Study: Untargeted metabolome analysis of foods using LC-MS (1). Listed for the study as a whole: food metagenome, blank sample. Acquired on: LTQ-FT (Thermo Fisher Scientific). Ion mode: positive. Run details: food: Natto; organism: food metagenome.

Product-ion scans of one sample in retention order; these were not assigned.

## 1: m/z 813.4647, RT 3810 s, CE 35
++++ [> 70 %]: 615.2638 | +++ [30–70 %]: 439.3843, 457.3342, 633.2068 | ++ [10–30 %]: 597.4837 | + [≤ 10 %]: 257.3139, 299.2559, 351.1797, 365.0782, 399.2204, 403.3290, 409.4243, 421.3163, 564.5246, 579.4496, 596.0213, 601.7113, 647.5596, 651.1321, 669.2670, 704.3171, 713.4393, 760.3321, 769.3781, 769.9988, 771.8437, 792.2471, 801.6348

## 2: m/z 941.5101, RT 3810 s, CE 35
++++ [> 70 %]: 828.7527, 873.1210, 906.5453, 923.5973 | +++ [30–70 %]: 338.3993, 495.2217, 551.3178, 723.1180, 733.4269, 734.5009, 758.2654, 775.2684, 778.0013, 784.0897, 794.4326, 809.0075, 826.4357, 863.9146, 899.7252, 922.2943 | ++ [10–30 %]: 523.4781, 580.0359, 608.9904, 797.9576, 819.0380, 840.3150, 856.5209, 860.3060

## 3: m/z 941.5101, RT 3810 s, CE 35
++++ [> 70 %]: 812.0705, 866.3127 | +++ [30–70 %]: 680.7170, 768.6052, 834.6409, 891.8412, 925.0352 | ++ [10–30 %]: 585.7902, 656.7585, 665.7473, 699.5717, 712.3074, 714.5226, 727.2862, 730.2737, 749.7487, 781.5874, 784.8538, 795.5732, 810.2061, 812.8402, 877.4656, 878.1342, 911.5682, 922.3041, 923.8909, 925.6909, 927.3887

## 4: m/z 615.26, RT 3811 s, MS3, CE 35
++++ [> 70 %]: 419.2722, 597.4864 | +++ [30–70 %]: 262.2575, 319.5449, 439.0863

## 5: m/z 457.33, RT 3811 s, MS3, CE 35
++++ [> 70 %]: 411.3244 | +++ [30–70 %]: 195.2690, 421.2202 | ++ [10–30 %]: 211.1272, 303.3041, 439.3227

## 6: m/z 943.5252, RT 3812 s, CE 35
++++ [> 70 %]: 699.3641, 812.5118, 898.8318 | +++ [30–70 %]: 679.5433, 724.3440, 778.7135, 826.9909, 903.8862, 924.8707 | ++ [10–30 %]: 552.3835, 560.6486, 630.9943, 665.2974, 729.3956, 752.2885, 765.6689, 797.7481, 806.2750, 811.6271, 829.7571, 839.0740, 879.6641, 883.0250, 902.7398, 906.0097, 912.1445, 920.3683, 925.6653

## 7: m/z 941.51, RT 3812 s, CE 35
++++ [> 70 %]: 661.5843, 701.7158, 818.4717, 858.4760, 859.4883, 881.3304, 923.3102 | +++ [30–70 %]: 547.4717, 560.4037, 566.5631, 581.6880, 626.8049, 629.1335, 697.5159, 728.1891, 765.5220, 790.9202, 804.2316, 809.1341, 868.3281, 875.2783, 900.6360, 915.6082 | ++ [10–30 %]: 383.3735, 422.9219, 584.3466, 848.7256, 927.7491

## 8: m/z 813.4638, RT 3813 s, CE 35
++++ [> 70 %]: 568.3350, 738.7422, 764.2676, 795.7051 | +++ [30–70 %]: 546.5806, 587.4359, 597.4086, 614.8632, 615.4845, 620.2301, 628.0628, 664.4881, 695.3893, 721.0986, 755.8343, 762.5981, 804.2376 | ++ [10–30 %]: 320.2322, 323.2946, 457.5611, 569.3729, 578.3949, 596.6219, 666.4294, 685.5750, 696.6346, 699.4428, 796.6667

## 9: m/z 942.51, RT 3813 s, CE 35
++++ [> 70 %]: 915.9132, 928.4297 | +++ [30–70 %]: 388.0382, 437.5283, 454.2590, 584.4083, 630.8189, 632.2863, 664.5889, 676.8668, 697.2302, 706.5674, 744.8466, 770.6519, 780.5124, 810.3109, 855.3206, 864.1038, 882.6402, 910.6013, 914.6445, 920.8707, 929.1929 | ++ [10–30 %]: 554.3483, 644.6917, 799.3163, 824.8438, 865.3401

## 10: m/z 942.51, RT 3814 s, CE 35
++++ [> 70 %]: 905.5598 | +++ [30–70 %]: 630.3112, 730.3528, 734.6735, 763.6873, 798.4920, 829.9774, 839.9866, 887.0822, 893.5546, 913.6718, 924.1745, 925.0659, 931.1588 | ++ [10–30 %]: 261.9570, 354.3321, 388.6868, 551.5536, 588.0984, 638.3536, 705.0493, 795.4952, 812.7170, 837.2345, 872.9488, 898.3418, 906.8928, 929.8715

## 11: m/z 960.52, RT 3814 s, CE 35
++++ [> 70 %]: 829.0903 | +++ [30–70 %]: 600.4810, 803.5234, 806.7914, 827.7687, 942.5107, 944.8464 | ++ [10–30 %]: 279.9692, 340.1248, 620.0069, 682.6140, 726.4507, 731.1048, 735.9445, 767.7782, 819.8265, 854.3510, 880.1374, 894.0430, 896.3084, 911.0921, 916.6068, 928.2806, 929.2939, 930.1207, 931.0049, 937.8139, 938.6951

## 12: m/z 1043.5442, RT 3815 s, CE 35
++++ [> 70 %]: 781.3407 | ++ [10–30 %]: 537.1305, 651.6812, 668.3057, 696.9506, 804.3588, 851.6802, 884.3888, 912.6136, 930.3091, 933.9590, 986.2988, 1025.3917 | + [≤ 10 %]: 459.2815, 544.0598, 749.1826, 753.3657, 756.0917, 783.3142, 869.9762, 890.6141, 928.6161, 946.5178, 954.4729, 964.2927, 968.6216, 1007.5522, 1015.2979

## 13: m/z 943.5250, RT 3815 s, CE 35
++++ [> 70 %]: 666.6191, 809.9039, 813.6774, 830.0514, 873.8493 | +++ [30–70 %]: 279.1694, 441.1907, 457.3549, 464.2366, 511.5671, 605.4510, 609.3150, 640.2974, 642.8101, 656.8321, 674.3184, 690.0403, 709.3769, 731.5579, 775.5308, 812.1085, 871.6484, 888.0889, 902.5673, 911.3135, 927.9551, 928.6879, 932.9207

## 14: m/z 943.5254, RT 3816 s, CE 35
++++ [> 70 %]: 812.3827 | +++ [30–70 %]: 699.3196, 789.8585, 926.5139 | ++ [10–30 %]: 634.2353, 651.7464, 691.5654, 734.7820, 754.3632, 766.4008, 784.4664, 813.5450, 835.4629, 852.5834, 857.5830, 889.8559, 908.5229, 928.5026 | + [≤ 10 %]: 364.0533, 570.0621, 605.4152, 674.6068, 763.1401, 785.3276, 797.8207, 819.8817, 849.5327, 925.3893

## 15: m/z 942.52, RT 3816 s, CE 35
++++ [> 70 %]: 798.0287, 811.0269, 904.3721, 924.4457 | +++ [30–70 %]: 598.7817, 663.3851, 699.1624, 897.4521, 919.7983, 926.9171 | ++ [10–30 %]: 492.5891, 517.4030, 566.4786, 594.2341, 644.7913, 662.5882, 717.4770, 730.4704, 738.0392, 754.7181, 773.3165, 829.7612, 866.8189, 874.1940, 876.4240, 881.2817, 884.9702, 920.5309

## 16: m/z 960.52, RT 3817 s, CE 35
++++ [> 70 %]: 772.4179, 942.3286 | +++ [30–70 %]: 582.6421, 600.4682, 669.0733, 699.3749, 771.5884, 801.6696, 808.5276, 819.9756, 879.7565, 889.7241, 896.7100, 906.3083, 910.5729, 911.3422, 919.4194, 931.6772, 941.1520, 943.4211, 946.5806 | ++ [10–30 %]: 653.6068, 705.0579, 773.7015, 789.1780, 794.7307, 798.5912, 819.1528

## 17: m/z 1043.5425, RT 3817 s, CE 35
++++ [> 70 %]: 781.3938 | +++ [30–70 %]: 634.5165, 640.0416, 709.5034, 827.6128 | ++ [10–30 %]: 441.2866, 555.3887, 606.3209, 678.4452, 697.3087, 726.6823, 763.4133, 765.7207, 784.3442, 789.1561, 824.4252, 862.6606, 878.4592, 883.6909, 911.8976, 913.8353, 925.8882, 929.5488, 1014.1492, 1025.0247 | + [≤ 10 %]: 665.0026, 753.3232, 1013.4948

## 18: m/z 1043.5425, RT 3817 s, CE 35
++++ [> 70 %]: 782.3458, 913.5663 | +++ [30–70 %]: 614.3987, 765.8270, 781.5218, 800.4004, 1026.3989 | ++ [10–30 %]: 333.1093, 428.3094, 483.0653, 515.6594, 668.2773, 669.3916, 709.3218, 712.4852, 727.8599, 754.4698, 772.4532, 879.6176, 898.0042, 900.3979, 928.9900, 940.5492, 978.6133, 983.8732, 988.4348, 993.2772, 1012.6351

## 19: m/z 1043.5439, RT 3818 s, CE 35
++++ [> 70 %]: 781.5413 | +++ [30–70 %]: 668.3914, 970.4877, 1025.5226 | ++ [10–30 %]: 377.0689, 575.5452, 634.3249, 650.6010, 670.4560, 736.8424, 765.4712, 789.5060, 813.6617, 827.6050, 840.5015, 844.3905, 867.2731, 875.6293, 913.1914, 952.2876, 956.5770, 983.5544, 1033.0544 | + [≤ 10 %]: 501.2379, 661.1625, 692.4333, 817.2681, 1037.7852

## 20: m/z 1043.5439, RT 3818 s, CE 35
++++ [> 70 %]: 800.4098, 913.4578 | ++ [10–30 %]: 531.9356, 581.4907, 614.3711, 640.3340, 712.4073, 765.2021, 781.3975, 782.5539, 879.7092, 1022.7256, 1026.4701 | + [≤ 10 %]: 407.9719, 466.4179, 596.2878, 624.5893, 669.1179, 685.7328, 743.5686, 777.8433, 811.7887, 814.6078, 827.0575, 895.1985, 928.6642, 1006.0571, 1027.5195

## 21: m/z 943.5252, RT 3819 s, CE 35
++++ [> 70 %]: 766.4055 | +++ [30–70 %]: 343.4261, 675.0826, 676.6090, 687.6061, 717.3295, 742.9360, 778.0864, 779.4553, 813.4786, 831.7324, 833.9117, 836.8300, 891.5710, 908.3086, 926.6384 | ++ [10–30 %]: 512.3646, 566.2256, 599.2661, 733.3702, 740.6732, 776.1411, 821.6677, 857.7006, 869.2913, 899.5361, 927.6197, 928.6295

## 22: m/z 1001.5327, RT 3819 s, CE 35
++++ [> 70 %]: 562.6455 | +++ [30–70 %]: 578.5566, 644.5475, 674.2470, 794.7933, 847.7483, 875.4095, 939.8885 | ++ [10–30 %]: 445.3068, 479.6707, 594.9150, 627.2532, 698.1380, 731.7695, 733.3865, 736.7948, 766.0300, 783.5863, 789.6227, 793.6937, 799.6770, 838.3909, 843.4684, 902.1375, 948.0336, 965.7959, 983.0734, 984.9822

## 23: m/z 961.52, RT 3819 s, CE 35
++++ [> 70 %]: 830.5097, 844.2613, 901.5215, 943.6204 | +++ [30–70 %]: 401.3420, 613.4744, 639.4674, 696.7650, 776.1523, 782.5220, 789.3321, 812.5605, 814.5626, 876.5047, 895.2631, 925.5592, 949.6252 | ++ [10–30 %]: 460.0629, 528.4578, 600.3328, 713.2826, 738.2590, 792.7333, 796.1326, 818.8875, 845.2422, 856.5804, 863.9802

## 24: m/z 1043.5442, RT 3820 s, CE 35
++++ [> 70 %]: 800.3344, 913.4904 | +++ [30–70 %]: 712.5433 | ++ [10–30 %]: 446.7527, 668.3794, 745.9056, 772.5409, 781.3295, 782.6298, 948.7931, 986.6931, 1026.6481 | + [≤ 10 %]: 308.3161, 468.3632, 551.7345, 596.2538, 614.6425, 694.8362, 740.9283, 816.5892, 879.3442, 940.3364, 978.5612

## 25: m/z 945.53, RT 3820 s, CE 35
++++ [> 70 %]: 615.3572, 638.4966, 670.4296, 815.7787, 847.5211, 888.3731 | +++ [30–70 %]: 330.3974, 377.0903, 403.4258, 439.6893, 460.0844, 510.2029, 512.4395, 544.3116, 573.4216, 579.5258, 602.5303, 700.4059, 701.4807, 723.7243, 727.2139, 755.3889, 785.5264, 879.2044, 898.8304, 909.8649, 916.3629, 918.1570

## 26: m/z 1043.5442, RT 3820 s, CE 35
++++ [> 70 %]: 782.1702, 783.2841, 800.6569, 914.4930 | +++ [30–70 %]: 615.4366, 801.4862, 913.8224, 945.6383, 1021.5381 | ++ [10–30 %]: 484.7697, 501.3170, 502.7743, 600.6683, 614.3500, 736.0887, 738.6405, 773.2892, 821.2272, 831.5713, 855.2102, 864.8540, 866.4528, 878.9581, 922.8290, 939.6971, 963.8354, 968.2605, 1027.5948

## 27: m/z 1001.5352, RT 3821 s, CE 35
++++ [> 70 %]: 901.0216 | +++ [30–70 %]: 298.9008, 493.1704, 693.4908, 784.3820, 867.6927, 875.6003, 879.1523, 886.0585, 913.1884, 955.3059, 962.7253, 963.5497 | ++ [10–30 %]: 542.7534, 551.4701, 574.0363, 646.5995, 721.4981, 757.2953, 769.3872, 789.4274, 813.6613, 880.0594, 898.1896, 983.8992

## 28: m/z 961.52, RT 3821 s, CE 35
++++ [> 70 %]: 943.2908, 948.6900 | +++ [30–70 %]: 599.9358, 741.5421, 760.9766, 838.3924, 847.0850, 857.5962, 864.0860, 879.2578, 895.3021, 944.2786 | ++ [10–30 %]: 406.7408, 542.2369, 585.5645, 647.5744, 697.1555, 698.3354, 711.9412, 733.4501, 745.7216, 799.6999, 855.1340, 856.6648, 870.3821, 872.0694, 899.1066, 921.5038

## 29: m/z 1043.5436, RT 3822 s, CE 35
++++ [> 70 %]: 783.3796, 914.5365 | +++ [30–70 %]: 486.3528, 596.2083, 612.5327, 615.3636, 729.3582, 801.2532, 886.4551, 913.8776, 948.4904, 980.2283, 1023.2311 | ++ [10–30 %]: 500.3644, 511.5392, 614.6251, 644.4229, 669.3983, 913.1903, 936.6870, 947.1301, 980.8374, 1026.5739, 1041.0737 | + [≤ 10 %]: 493.4814

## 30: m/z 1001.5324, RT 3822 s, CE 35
++++ [> 70 %]: 875.4943, 967.7288 | +++ [30–70 %]: 408.5002, 771.2933, 933.2128 | ++ [10–30 %]: 426.2290, 646.3867, 689.3830, 756.6500, 775.3481, 810.6042, 842.0181, 869.3828, 895.0729, 984.4860 | + [≤ 10 %]: 545.3895, 579.7090, 641.0024, 721.2963, 723.6422, 782.0452, 888.2838, 913.5781, 914.1794

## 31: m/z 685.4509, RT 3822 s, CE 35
++++ [> 70 %]: 441.1884 | +++ [30–70 %]: 536.1652, 554.3478, 667.3088 | ++ [10–30 %]: 226.9460, 328.2040, 342.2199, 395.2756, 423.2313, 455.2216, 508.2087 | + [≤ 10 %]: 200.8010, 228.9334, 281.3213, 283.2149, 296.1782, 313.8094, 326.0872, 373.1170, 396.0239, 413.2220, 459.2811, 526.4922, 550.2420, 568.3511, 572.3263, 639.4974, 654.5445

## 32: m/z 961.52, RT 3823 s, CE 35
++++ [> 70 %]: 847.9676, 943.2672 | +++ [30–70 %]: 376.9123, 541.6896, 631.5026, 671.3815, 738.1607, 809.7901, 895.5933, 917.6162, 933.9434, 949.4880 | ++ [10–30 %]: 442.2032, 445.5395, 520.4074, 566.3752, 613.3200, 699.3943, 724.5486, 736.3381, 784.6608, 817.8332, 830.6985, 846.3077, 862.5819, 873.7037, 889.2693, 897.1594

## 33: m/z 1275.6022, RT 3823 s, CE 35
++++ [> 70 %]: 1038.5873, 1059.9629, 1109.8206, 1168.3584, 1254.9395 | +++ [30–70 %]: 687.3107, 700.9781, 995.3683, 1067.0336, 1116.9072, 1184.1462, 1208.7938, 1257.7161 | ++ [10–30 %]: 345.9570, 784.4868, 815.3180, 828.8145, 863.0242, 918.9377, 940.7252, 1003.7689, 1006.7977, 1012.4081, 1048.8157, 1061.2190, 1127.5789, 1161.4734, 1256.4274

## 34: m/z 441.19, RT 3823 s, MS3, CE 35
++++ [> 70 %]: 227.0423 | +++ [30–70 %]: 199.1460, 328.2101, 342.0902, 413.2773 | ++ [10–30 %]: 281.2935, 326.0887, 395.2660 | + [≤ 10 %]: 200.8400, 213.1143, 215.0587, 229.2966, 295.6266, 296.2474, 297.1771, 299.8872, 308.4341, 313.1573, 314.0868, 326.6906, 338.6033, 352.1677, 354.3831, 356.0074, 369.4151, 396.4966, 422.3486, 423.1530

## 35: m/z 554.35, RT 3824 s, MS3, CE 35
++++ [> 70 %]: 395.0810, 423.2269, 455.2980, 536.5435 | +++ [30–70 %]: 328.1028, 340.3390, 441.1932, 490.7612, 508.1428, 526.3580 | ++ [10–30 %]: 209.7636, 324.0451, 342.0063, 411.3907, 427.4401, 436.7818, 439.2520, 482.1672 | + [≤ 10 %]: 229.1679, 262.1386, 326.5054, 396.3022, 413.3115, 426.6292, 437.4072, 467.6447, 469.1766

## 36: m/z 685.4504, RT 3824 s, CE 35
++++ [> 70 %]: 441.3514 | +++ [30–70 %]: 554.3026 | ++ [10–30 %]: 342.2501, 395.3687, 423.0274, 508.2685, 526.3930, 536.3568, 667.5193 | + [≤ 10 %]: 227.0910, 229.0771, 281.1995, 324.0023, 326.2553, 328.2079, 360.1713, 394.7226, 396.3085, 413.3002, 437.0702, 455.1649, 459.0918, 491.3890, 509.3287, 568.4313, 572.4894, 639.4919, 649.5690

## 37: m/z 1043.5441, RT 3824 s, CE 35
++++ [> 70 %]: 614.2872, 801.4178, 914.3149 | +++ [30–70 %]: 535.2729, 782.5938, 913.0947, 1027.0087, 1027.7002 | ++ [10–30 %]: 347.8329, 486.7291, 596.3955, 615.2797, 713.8937, 741.3770, 783.4156, 800.3248, 880.5543, 948.5907, 953.0203, 963.9045, 990.4087, 1009.4202, 1015.6807, 1028.6519 | + [≤ 10 %]: 568.2095, 784.0848, 860.3131, 932.1378

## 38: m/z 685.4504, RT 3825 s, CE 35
++++ [> 70 %]: 441.2692 | +++ [30–70 %]: 554.3288 | ++ [10–30 %]: 227.0739, 395.1691, 423.2321, 442.3989, 455.2099, 459.2679, 508.1240, 536.1539, 537.2568, 555.4006, 667.3965, 668.5374 | + [≤ 10 %]: 326.1948, 328.2269, 342.2090, 360.0642, 396.1989, 424.2275, 456.3607, 509.2238, 526.4384, 527.3583, 568.2914, 572.3788, 649.3896, 650.4611

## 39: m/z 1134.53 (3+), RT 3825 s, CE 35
++++ [> 70 %]: 1985.9364 | +++ [30–70 %]: 1959.2117 | ++ [10–30 %]: 911.0284, 992.6842, 1121.7137, 1843.7404, 1864.9388, 1907.6459, 1930.3474, 1948.3430, 1967.8962, 1977.6819 | + [≤ 10 %]: 921.3214, 976.5911, 1001.5645, 1063.5342, 1067.0315, 1089.4797, 1094.4594, 1103.1595, 1175.8250, 1577.2887, 1594.5399, 1868.7698, 1913.6091, 1934.9127, 1975.7029, 1995.9110

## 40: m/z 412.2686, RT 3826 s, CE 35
++++ [> 70 %]: 394.2232 | ++ [10–30 %]: 351.7368, 376.2931 | + [≤ 10 %]: 147.1726, 173.0096, 205.0498, 239.2137, 251.2966, 275.1963, 281.0751, 295.3450, 295.9899, 299.0779, 303.2085, 306.2153, 324.2730, 328.4001, 335.2777, 338.7393, 348.2970, 354.1007, 355.2515, 356.7916, 366.2614, 367.0632, 390.8951, 395.1031, 402.8923

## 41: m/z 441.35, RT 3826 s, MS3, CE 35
++++ [> 70 %]: 227.1683, 328.1122, 342.1013 | +++ [30–70 %]: 199.1026, 281.3361, 326.3237, 395.3175, 413.2888 | ++ [10–30 %]: 253.1577, 297.0747, 308.2945, 325.5062, 369.3458 | + [≤ 10 %]: 138.4264, 187.2264, 223.1196, 228.9202, 241.2530, 312.9298, 313.7109, 339.6280, 352.2209, 354.1075, 356.3526, 396.0669, 423.0724

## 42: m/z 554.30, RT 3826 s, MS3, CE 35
++++ [> 70 %]: 536.2879 | +++ [30–70 %]: 395.2460, 439.3074, 455.2202 | ++ [10–30 %]: 328.2126, 342.0793, 411.3597, 413.2448, 423.1973, 441.2283, 508.1239, 509.1330, 526.4952 | + [≤ 10 %]: 185.0308, 227.1184, 229.1137, 230.3733, 242.1427, 324.2455, 337.1812, 340.0585, 420.2908, 427.1420, 430.6990, 437.4248, 469.5362, 482.4742, 501.6865

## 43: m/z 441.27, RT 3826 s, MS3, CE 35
++++ [> 70 %]: 227.0798 | +++ [30–70 %]: 199.0531, 326.3080, 328.1232, 342.2455, 413.3268 | ++ [10–30 %]: 281.1510, 325.6681, 352.1577, 395.3554 | + [≤ 10 %]: 179.0682, 183.0271, 212.9524, 229.0556, 253.2885, 296.1996, 297.2795, 300.3259, 308.5350, 324.0503, 356.3387, 369.4011, 396.1212, 423.3347, 424.6649

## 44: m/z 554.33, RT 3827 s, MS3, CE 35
++++ [> 70 %]: 455.2911, 526.4007, 536.2578 | +++ [30–70 %]: 423.1135, 508.1784, 509.2651 | ++ [10–30 %]: 328.2964, 340.2678, 342.1389, 395.1088, 396.2957, 411.0035, 439.3970, 441.0651 | + [≤ 10 %]: 212.8964, 279.3032, 283.6820, 295.0109, 308.3392, 313.3365, 350.4401, 413.2888, 427.2772, 437.2002, 441.7108, 457.3590, 491.1998, 519.2974

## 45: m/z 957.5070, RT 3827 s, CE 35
++++ [> 70 %]: 811.1894 | +++ [30–70 %]: 455.1664, 472.9843, 613.0148, 613.6625, 631.2068, 649.1219, 850.1539, 862.7368, 917.5604 | ++ [10–30 %]: 318.0454, 582.8337, 669.3391, 687.1439, 693.4166, 727.1777, 825.7205, 871.0953, 897.8566, 912.4704, 929.6656, 939.4327 | + [≤ 10 %]: 307.2487, 471.3250, 595.5789, 781.0280, 844.5198, 938.2593

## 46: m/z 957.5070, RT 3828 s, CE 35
++++ [> 70 %]: 810.8840, 940.6052 | +++ [30–70 %]: 455.1931, 775.5812, 811.5080, 827.4273, 880.9411, 926.5192, 936.6340, 939.6174 | ++ [10–30 %]: 456.2615, 565.3871, 613.4082, 675.2744, 755.7072, 756.4283, 772.9023, 795.2247, 798.1780, 826.1216, 828.3701, 839.2811, 841.3793, 843.1529, 844.6170, 851.5908, 908.2144, 919.8260

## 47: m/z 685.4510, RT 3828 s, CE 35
++++ [> 70 %]: 441.3565 | +++ [30–70 %]: 554.2606 | ++ [10–30 %]: 227.1345, 342.1756, 395.1447, 423.1057, 455.2347, 459.2394, 508.2410, 536.2175, 667.3920 | + [≤ 10 %]: 201.1925, 229.0164, 281.1851, 324.0345, 326.1450, 328.1946, 360.1061, 396.2928, 413.4000, 509.3580, 526.3657, 552.3130, 568.3430, 572.3806, 622.5349, 639.5937, 649.4085

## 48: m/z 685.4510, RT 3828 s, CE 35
++++ [> 70 %]: 441.2603 | +++ [30–70 %]: 554.2919 | ++ [10–30 %]: 227.0912, 395.2377, 423.1793, 442.3323, 455.1312, 508.1840, 536.2516, 555.4506, 667.4122 | + [≤ 10 %]: 228.9690, 326.1481, 328.1972, 342.0992, 360.2165, 396.2576, 413.2995, 424.1509, 459.3383, 509.3176, 526.3353, 537.3110, 568.3705, 572.3642, 639.5082, 649.3918, 668.4102

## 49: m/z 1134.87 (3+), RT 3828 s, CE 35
++++ [> 70 %]: 1991.5936 | ++ [10–30 %]: 1827.5199, 1869.7561, 1904.4559, 1951.6003, 1979.5272 | + [≤ 10 %]: 975.9606, 1056.6537, 1110.6907, 1116.2964, 1226.2812, 1307.2290, 1326.0715, 1338.8148, 1404.0760, 1509.6798, 1510.3169, 1558.8032, 1587.1342, 1607.9791, 1651.8710, 1868.1312, 1914.8846, 1937.0963, 1948.5927, 1953.5228, 1960.6661, 1981.2981

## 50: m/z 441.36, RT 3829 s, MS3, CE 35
++++ [> 70 %]: 227.0823 | +++ [30–70 %]: 199.1008, 326.1451, 328.1650, 342.2478, 413.3360 | ++ [10–30 %]: 281.1770, 297.0856, 308.3771, 395.3866 | + [≤ 10 %]: 183.0988, 185.2605, 212.9976, 214.8033, 228.9724, 251.5282, 252.9587, 313.3985, 314.3240, 324.2982, 352.3165, 356.1410, 369.3873, 370.1401, 423.4108

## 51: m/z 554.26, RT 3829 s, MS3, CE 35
++++ [> 70 %]: 455.3019 | +++ [30–70 %]: 423.2744, 526.2757, 536.3627 | ++ [10–30 %]: 226.9907, 328.1537, 342.3276, 395.2369, 396.4709, 441.1403, 508.1904, 509.4340 | + [≤ 10 %]: 229.2624, 295.4848, 323.7806, 340.4578, 409.3511, 411.4600, 427.2294, 439.0286, 439.6386, 450.9786, 465.2175, 507.4445
